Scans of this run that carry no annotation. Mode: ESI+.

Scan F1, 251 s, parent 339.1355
- Weak: 56.050
- Medium: 84.045 102.038 132.080 190.053 205.081 221.111 261.107 321.127
- Strong: 339.136

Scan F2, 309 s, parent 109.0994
- Weak: 81.069 84.995 98.961 102.954
- Medium: 55.934 59.930 68.994 72.937 79.020 79.997 81.937 82.997 83.996 86.007 89.002 95.953 96.009 98.000 106.015
- Strong: 57.934 77.999 78.999 87.004 88.004 97.010

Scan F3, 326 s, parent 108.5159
- Medium: 59.930 65.991 68.994 72.937 79.995 81.938 82.997 83.997 89.003 93.002 96.008 97.009 98.001 98.962 99.947 101.947 106.015
- Strong: 55.934 57.935 77.999 78.999 87.004 88.004

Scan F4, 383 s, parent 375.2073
- Weak: 95.086 187.122 205.077
- Medium: 221.111
- Strong: 375.210

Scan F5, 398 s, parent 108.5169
- Weak: 67.935 70.990 79.997 84.994 90.947 90.991 107.014
- Medium: 55.934 59.930 72.937 81.936 82.997 83.997 86.008 89.002 89.990 93.002 96.009 98.000 98.961 99.949 106.015
- Strong: 57.935 77.999 78.999 87.004 88.004 97.009

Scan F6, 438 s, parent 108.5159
- Weak: 42.034 59.930 68.992 69.994 70.991 74.937 74.998 77.000 84.945 93.999 106.016
- Medium: 55.934 72.938 77.999 79.996 81.937 82.995 83.997 89.003 93.002 96.010 98.001 98.961
- Strong: 57.935 78.999 87.004 88.004 97.009

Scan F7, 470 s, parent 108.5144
- Weak: 68.995 72.937 74.997 82.996 83.937 84.945 84.994 86.006 95.010 99.948 105.991 106.015
- Medium: 55.934 59.930 69.994 77.999 79.997 81.937 83.997 87.004 89.002 93.002 98.000 98.962
- Strong: 57.935 78.999 88.004 97.009

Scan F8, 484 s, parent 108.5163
- Weak: 55.933 59.930 69.994 72.938 74.996 83.937 84.946 89.992 93.001 96.009 97.953 98.998
- Medium: 77.999 79.997 82.997 83.997 87.003 89.002 98.000 98.960 106.015
- Strong: 57.935 78.999 88.004 97.009

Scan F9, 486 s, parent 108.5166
- Weak: 42.034 69.994 71.940 74.938 74.998 81.937 82.997 84.947 84.994 89.991 96.009 97.954 98.997
- Medium: 55.935 59.930 77.998 79.996 83.997 87.004 89.003 93.001 98.000 98.961 106.015
- Strong: 57.935 78.999 88.004 97.009

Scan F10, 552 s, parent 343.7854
- Weak: 286.220
- Medium: 75.026 77.038 106.037 164.078 184.073
- Strong: 105.033 163.075

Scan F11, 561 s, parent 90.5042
- Medium: 54.938 55.935 59.930 61.927 71.940 74.998 78.999 79.996 83.937 83.997 88.004
- Strong: 57.935

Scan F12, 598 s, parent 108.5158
- Weak: 54.937 69.993 74.937 83.938 84.946 84.995
- Medium: 59.930 79.997 83.997 89.002 93.002 98.000 98.961 106.015
- Strong: 57.935 78.999 88.004 97.009

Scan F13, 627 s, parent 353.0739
- Weak: 55.054 59.032 79.054 82.065 97.048 256.261 262.256
- Medium: 57.069 86.097 95.086 98.984 124.999 185.077 265.274
- Strong: 184.073 264.269

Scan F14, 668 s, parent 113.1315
- Weak: 41.026 57.069 69.994 93.999 106.014 107.014
- Medium: 60.044 61.928 79.997 83.996 84.946 84.995 90.001 93.003 98.001 98.962 98.998
- Strong: 57.935 59.930 78.999 88.004 89.003 97.009

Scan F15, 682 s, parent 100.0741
- Weak: 98.005
- Medium: 57.935 58.029 59.060 69.033 74.060 88.004
- Strong: 100.075

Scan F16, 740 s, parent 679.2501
- Weak: 367.143
- Medium: 338.108 366.139
- Strong: 337.105 365.136

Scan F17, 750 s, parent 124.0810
- Medium: 83.060 122.096
- Strong: 42.034

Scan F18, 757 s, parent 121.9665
- Medium: 62.930 83.061
- Strong: 42.034

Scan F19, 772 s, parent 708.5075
- Weak: 367.142 496.272
- Medium: 184.073 337.105 366.138 495.265 551.327 663.455 708.509
- Strong: 365.136

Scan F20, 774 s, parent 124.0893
- Weak: 62.929
- Medium: 83.060 122.097
- Strong: 42.034 124.087

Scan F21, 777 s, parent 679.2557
- Weak: 243.099 367.138 495.267
- Medium: 338.108 366.139 663.454
- Strong: 337.104 365.136

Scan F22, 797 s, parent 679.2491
- Medium: 338.107 366.140
- Strong: 337.105 365.136

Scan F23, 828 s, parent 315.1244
- Weak: 87.043
- Medium: 77.039 150.063
- Strong: 105.033 149.060

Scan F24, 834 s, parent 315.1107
- Weak: 312.360
- Medium: 77.037 91.054 150.064
- Strong: 105.033 149.059

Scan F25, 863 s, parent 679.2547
- Weak: 367.143
- Medium: 338.108 366.140
- Strong: 337.105 365.136

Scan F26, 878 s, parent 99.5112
- Weak: 58.063
- Medium: 59.060 61.928 69.994 74.937 79.996 80.995 83.998 84.946 84.995 86.940 90.002 93.002 98.004
- Strong: 57.935 59.930 78.999 88.004 89.003 97.010

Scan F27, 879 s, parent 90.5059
- Weak: 61.928 62.025 65.992 74.938 83.938 83.996 84.946 86.941
- Medium: 59.930 78.999 88.005 89.002
- Strong: 57.935

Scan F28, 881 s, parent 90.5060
- Weak: 55.934 71.941 74.937 74.998 79.998 80.942 83.938 83.996 84.994 86.941
- Medium: 61.928 78.999 84.946 88.004 89.002
- Strong: 57.935 59.930

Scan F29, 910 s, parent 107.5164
- Weak: 53.939 70.941 79.942 81.999
- Medium: 68.993 72.937 77.001 81.937 86.006 96.009 97.000 99.948
- Strong: 55.934 77.999 82.996 87.004

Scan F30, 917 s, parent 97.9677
- Weak: 42.033 59.930 68.993 79.998 90.949
- Medium: 56.942 57.935 71.928 77.001 78.999 81.937 82.996 86.006 88.005 95.952 96.009
- Strong: 55.934 72.937 77.999 87.004

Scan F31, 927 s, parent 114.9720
- Weak: 58.065 63.927 70.992 71.929 71.940 71.991 81.996 87.005 93.999 100.956 100.996
- Medium: 55.934 59.930 61.927 67.935 70.941 74.937 79.997 84.994 89.002 90.001 90.947 98.008 98.999 108.962
- Strong: 72.937

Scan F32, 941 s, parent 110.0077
- Weak: 77.001 79.996 83.997 84.994 86.006 93.004 97.953 98.002
- Medium: 57.935 59.931 68.993 72.937 78.999 81.937 88.005 89.001 96.009 97.009 99.948
- Strong: 55.934 77.999 82.997 87.004

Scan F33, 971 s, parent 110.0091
- Weak: 75.988
- Medium: 55.934 57.935 59.931 68.993 72.937 78.999 79.997 81.937 83.999 86.007 89.002 96.010 97.010 99.948
- Strong: 77.999 82.997 87.004 88.004

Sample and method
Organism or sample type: Mus musculus
Mass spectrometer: impact II
Preparation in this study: 10 mg tissue extracted with acetonitrile:methanol:water 2:2:1, dried, resuspended in acetonitrile-water 1:1; RP C18 UHPLC (BEH C18) on Bruker Impact II QTOF, positive mode.
Run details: method: reversed-phase C18, positive mode, Impact II QTOF
Dataset: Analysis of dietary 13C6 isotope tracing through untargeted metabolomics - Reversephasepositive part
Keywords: Kidney
Repository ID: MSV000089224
